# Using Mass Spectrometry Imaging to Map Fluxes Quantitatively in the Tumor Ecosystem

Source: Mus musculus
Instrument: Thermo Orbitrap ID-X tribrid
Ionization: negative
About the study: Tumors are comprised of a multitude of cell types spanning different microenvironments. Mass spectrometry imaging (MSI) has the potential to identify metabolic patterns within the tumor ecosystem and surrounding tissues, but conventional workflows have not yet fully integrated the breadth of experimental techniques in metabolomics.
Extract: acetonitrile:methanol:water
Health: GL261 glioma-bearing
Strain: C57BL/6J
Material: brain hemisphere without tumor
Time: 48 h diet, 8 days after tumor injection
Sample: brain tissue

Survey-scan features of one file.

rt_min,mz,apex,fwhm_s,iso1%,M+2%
9.08,129.019,7.5e3,11,-,-
9.08,88.040,7.3e3,33,-,-
9.08,96.977,5.5e3,46,-,-
9.08,320.978,5.3e3,10,-,-
9.08,85.030,5.1e3,17,-,-
9.08,83.025,5.1e3,13,-,-
9.08,726.797,4.5e3,10,-,-
9.08,200.953,3.5e3,66,-,-
9.08,163.025,3.1e3,10,-,-
9.08,159.985,2.8e3,10,-,-
9.08,107.934,2.4e3,13,-,-
9.08,454.021,2.0e3,15,-,-
9.08,612.759,1.7e3,35,-,-
9.08,629.983,1.6e3,17,-,-
9.08,476.003,1.5e3,15,-,-
9.11,173.009,9.6e3,13,-,-
9.11,130.087,3.1e3,52,-,-
9.11,93.035,1.8e3,19,-,-
9.11,327.844,1.3e3,27,-,-
9.11,118.927,1.3e3,15,-,-
9.14,96.970,6.6e3,9,-,-
9.14,173.495,5.0e3,15,-,-
9.14,272.883,3.3e3,8,-,-
9.14,87.003,2.4e3,31,-,-
9.14,629.987,2.4e3,11,-,-
9.14,192.911,1.7e3,21,-,-
9.14,278.056,1.3e3,17,-,-
9.14,103.999,1.3e3,33,-,-
9.17,226.861,2.7e3,23,-,-
9.17,177.004,2.0e3,9,-,-
9.17,244.871,1.9e3,93,-,-
9.17,78.966,1.6e3,8,-,-
9.17,614.760,1.3e3,15,-,-
9.20,237.008,4.3e3,9,-,-
9.20,74.025,2.7e3,54,-,-
9.20,80.975,1.4e3,40,-,-
9.23,521.985,9.1e3,11,-,-
9.23,95.980,8.0e3,44,-,-
9.23,207.015,5.9e3,13,-,-
9.23,550.833,5.8e3,29,-,-
9.23,256.872,3.8e3,21,-,-
9.23,326.846,3.7e3,13,28,-
9.23,272.888,2.6e3,23,-,-
9.23,334.849,2.5e3,15,-,-
9.23,276.880,2.3e3,23,-,-
9.23,115.004,1.4e3,21,-,-
9.26,175.960,9.6e3,8,-,-
9.26,338.989,8.5e3,10,-,-
9.26,275.882,6.4e3,25,-,-
9.26,87.009,5.3e3,37,-,-
9.26,192.023,3.2e3,15,-,-
9.26,168.991,2.3e3,8,-,-
9.26,147.030,2.2e3,36,-,-
9.26,527.889,1.9e3,11,-,-
9.26,143.108,1.8e3,48,-,-
9.26,334.834,1.8e3,17,-,-
9.26,91.030,1.6e3,85,-,-
9.26,149.047,1.3e3,44,-,-
9.30,166.054,7.7e3,78,-,-
9.30,123.902,7.4e3,25,-,-
9.30,234.920,5.4e3,31,-,-
9.30,157.123,5.1e3,97,-,-
9.30,85.030,3.9e3,12,-,-
9.30,99.020,3.8e3,48,-,-
9.30,93.009,2.8e3,13,-,-
9.30,162.982,2.4e3,83,-,-
9.30,760.895,1.8e3,38,-,-
9.30,344.319,1.3e3,31,-,-
9.30,94.030,1.3e3,58,-,-
9.30,625.860,1.3e3,25,-,-
9.33,144.975,3.7e3,19,-,-
9.33,178.051,3.6e3,17,-,-
9.33,91.040,3.3e3,17,-,-
9.33,666.857,1.9e3,23,-,-
9.33,412.848,1.6e3,17,-,-
9.33,305.875,1.4e3,17,-,-
9.33,643.892,1.3e3,23,-,-
9.33,394.872,1.3e3,19,-,-
9.36,179.056,2.2e3,33,-,-
9.36,231.015,2.0e3,12,-,-
9.36,560.841,1.6e3,42,-,-
9.39,96.970,7.4e3,62,-,-
9.39,77.970,2.5e3,40,-,-
9.39,111.020,2.5e3,52,-,-
9.43,121.029,2.8e3,33,-,-
9.43,461.867,2.2e3,31,-,-
9.46,350.914,1.5e4,41,-,-
9.46,549.850,5.6e3,29,12,-
9.46,85.029,4.7e3,14,-,-
9.46,125.900,3.6e3,23,-,-
9.46,608.884,3.6e3,43,-,-
9.46,91.040,2.4e3,8,-,-
9.46,452.844,1.6e3,66,-,-
9.46,113.036,1.4e3,44,-,-
9.49,95.980,8.8e3,66,-,-
9.49,175.960,8.5e3,14,-,-
9.49,133.014,8.0e3,14,-,-
9.49,100.986,6.3e3,31,-,-
9.49,99.926,6.3e3,29,-,-
9.49,75.962,4.6e3,53,-,-
